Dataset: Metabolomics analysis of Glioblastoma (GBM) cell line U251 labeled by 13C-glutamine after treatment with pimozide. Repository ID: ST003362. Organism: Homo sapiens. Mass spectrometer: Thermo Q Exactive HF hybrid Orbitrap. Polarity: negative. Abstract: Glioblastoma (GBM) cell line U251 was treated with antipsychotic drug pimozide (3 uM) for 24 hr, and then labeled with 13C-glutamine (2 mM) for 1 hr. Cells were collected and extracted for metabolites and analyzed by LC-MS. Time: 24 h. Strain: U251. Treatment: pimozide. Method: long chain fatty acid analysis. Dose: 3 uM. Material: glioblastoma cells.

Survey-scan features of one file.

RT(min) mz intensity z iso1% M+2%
14.76 673.580 1.2e6 1 41 12
14.76 259.246 7.4e5 - - -
14.76 594.396 1.1e6 1 47 16
14.77 533.455 1.5e6 - - -
14.88 329.249 7.1e6 1 24 4
14.89 654.306 9.9e5 1 23 5
14.90 387.312 9.0e5 1 24 -
14.90 653.303 2.7e6 - - -
14.90 401.328 1.6e6 1 26 -
14.90 242.176 3.8e6 1 14 1
14.90 395.248 1.1e6 1 24 -
14.90 313.239 1.0e6 1 20 -
14.90 691.401 6.0e5 1 44 -
14.91 655.423 2.2e6 1 46 11
15.00 341.270 6.6e5 1 22 3
15.05 403.307 8.5e5 - - -
15.08 355.265 1.4e6 1 27 5
15.09 305.249 4.0e7 1 22 5
15.09 611.506 8.1e5 1 45 -
15.10 373.237 1.0e6 1 24 -
15.10 387.252 7.1e5 - - -
15.10 385.296 2.0e6 1 26 4
15.11 399.312 2.1e6 1 26 -
15.13 621.548 9.1e5 1 44 14
15.14 365.253 8.6e5 - - -
15.16 293.249 7.2e5 1 23 -
15.18 563.505 1.3e7 1 40 11
15.18 327.254 6.3e6 1 23 -
15.18 585.487 1.4e6 1 40 -
15.18 281.249 1.7e8 1 19 3
15.18 381.174 3.1e6 1 33 9
15.18 363.252 2.7e6 1 25 -
15.18 349.237 2.1e6 - - -
15.18 285.262 9.3e5 1 18 -
15.21 699.617 2.1e6 1 49 13
15.21 453.335 8.0e5 1 29 37
15.22 477.380 3.0e6 1 30 7
15.23 463.364 3.9e6 1 28 5
15.24 650.442 1.8e6 1 36 9
15.24 664.457 9.2e5 1 38 10
15.26 639.559 7.0e5 1 43 -
15.26 403.307 4.3e6 1 25 5
15.26 417.323 3.8e6 1 25 5
15.28 691.506 6.8e5 1 44 -
15.30 331.265 2.6e7 1 24 5
15.30 453.323 1.6e6 1 28 -
15.30 467.338 1.1e6 1 28 11
15.32 269.249 3.3e6 1 19 2
15.39 522.321 3.2e6 1 28 5
15.40 396.349 9.9e5 1 27 4
15.40 381.338 8.5e5 1 28 4
15.47 681.299 1.2e7 1 37 9
15.47 695.315 6.8e6 1 38 10
15.47 678.300 8.5e5 1 36 9
15.47 698.287 6.8e5 1 38 10
15.49 319.265 2.2e6 1 22 -
15.50 269.249 7.8e6 1 18 2
15.57 307.265 7.9e6 1 23 5
15.59 429.340 1.3e6 1 33 10
15.61 717.522 2.0e6 1 42 15
15.61 731.537 9.2e5 1 45 15
15.61 676.459 9.8e5 1 41 -
15.65 307.265 1.0e7 1 22 5
15.73 331.265 1.9e6 1 24 5
15.82 295.265 2.3e6 1 21 -
15.82 357.280 3.8e6 - - -
15.83 358.284 1.0e6 - - -
15.84 473.283 7.5e6 1 32 -
15.84 307.265 4.0e6 1 22 5
15.87 705.522 6.0e5 1 44 13
15.99 333.280 1.2e6 1 25 6
16.13 333.281 2.5e7 1 24 7
16.13 401.268 6.0e5 1 25 -
16.13 379.285 6.8e5 - - -
16.15 387.312 9.8e5 1 27 -
16.15 617.554 6.6e5 1 37 14
16.16 401.328 1.1e6 1 25 -
16.16 625.580 1.2e6 - - -
16.16 377.284 7.7e5 1 23 -
16.17 473.283 1.7e6 1 31 -
16.19 329.270 7.1e6 1 21 3
16.19 383.190 6.3e6 1 33 8
16.19 283.265 1.3e8 1 19 2
16.19 567.537 1.2e7 1 40 9
16.19 365.268 2.3e6 1 23 3
16.19 351.252 1.9e6 1 22 2
16.19 589.519 1.0e6 1 42 -
16.26 481.333 6.0e5 1 32 7
16.33 369.302 8.4e5 1 24 -
16.47 355.286 1.1e6 1 24 5
16.47 309.280 2.4e7 1 22 4
16.47 734.556 9.2e5 - - -
16.48 443.354 6.5e5 - - -
16.48 409.206 7.0e5 1 35 9
16.48 719.537 4.4e6 1 42 12
16.48 733.553 2.1e6 - - -
16.48 473.283 6.9e5 1 33 -
16.55 239.060 1.2e6 - - -
16.60 359.296 2.6e6 1 26 8
16.76 745.553 5.6e6 1 45 12
16.76 759.569 2.5e6 1 47 13
16.80 335.296 2.2e6 1 25 5
16.80 385.312 9.9e5 1 28 7
16.82 297.280 1.0e6 1 20 2
16.88 335.296 2.3e6 1 24 6
17.03 733.553 1.8e6 1 43 11
17.03 747.569 8.2e5 1 43 12
17.15 361.312 1.8e6 1 27 6
17.36 480.443 1.0e6 1 33 5
17.42 311.296 3.7e6 1 23 3
17.43 722.501 2.5e6 1 42 18
17.43 736.516 1.1e6 1 44 18
17.49 746.500 9.2e5 - - -
17.50 397.333 7.0e5 1 25 4
17.52 387.328 1.4e6 1 28 9
17.55 747.568 4.3e6 1 46 12
17.55 762.588 9.1e5 1 29 -
17.57 761.585 1.9e6 - - -
17.61 337.312 6.5e6 1 24 4
17.69 748.517 2.1e6 - - -
17.71 749.520 9.4e5 1 50 16
17.71 762.532 9.1e5 - - -
17.74 494.459 1.1e6 1 34 6
17.74 772.517 7.8e5 1 48 -
17.88 363.327 2.9e6 1 27 6
17.98 325.312 1.1e6 1 22 3
17.98 710.479 8.2e5 1 43 18
17.98 686.479 2.0e6 - - -
17.99 760.494 2.5e6 1 47 16
18.00 687.483 8.5e5 1 35 10
18.00 283.264 1.1e6 1 20 2
18.00 363.327 6.5e5 1 26 6
18.00 255.233 8.7e5 1 17 -
18.03 552.464 3.5e6 1 38 23
18.03 566.480 1.0e6 1 38 24
18.11 774.532 1.9e6 1 46 20
18.11 788.548 8.2e5 1 47 -
18.13 351.327 7.1e5 1 26 -
18.41 750.533 1.5e6 1 44 14
18.41 764.549 6.7e5 1 44 15
18.49 339.327 3.6e6 1 24 3
18.60 365.343 9.6e6 1 27 4
18.60 411.348 7.5e5 1 27 5
18.68 776.548 9.8e5 1 46 -
18.74 554.480 1.1e6 1 38 18
18.74 568.496 6.0e5 1 38 20
18.78 489.278 1.1e6 1 31 -
18.93 580.496 1.2e6 1 39 11
18.94 594.511 7.0e5 1 41 12
19.00 746.515 9.6e5 1 48 13
19.07 764.527 1.0e6 1 47 13
19.24 722.516 1.1e6 1 46 12
19.40 367.359 9.6e5 1 27 4
19.56 582.512 1.4e6 1 39 11
19.56 596.527 8.3e5 1 40 12
19.71 766.543 8.3e5 1 48 13
19.72 742.542 1.1e6 1 48 13
19.76 581.527 7.3e5 1 38 8
20.46 609.560 1.9e6 1 41 9
20.46 623.575 1.3e6 1 42 9
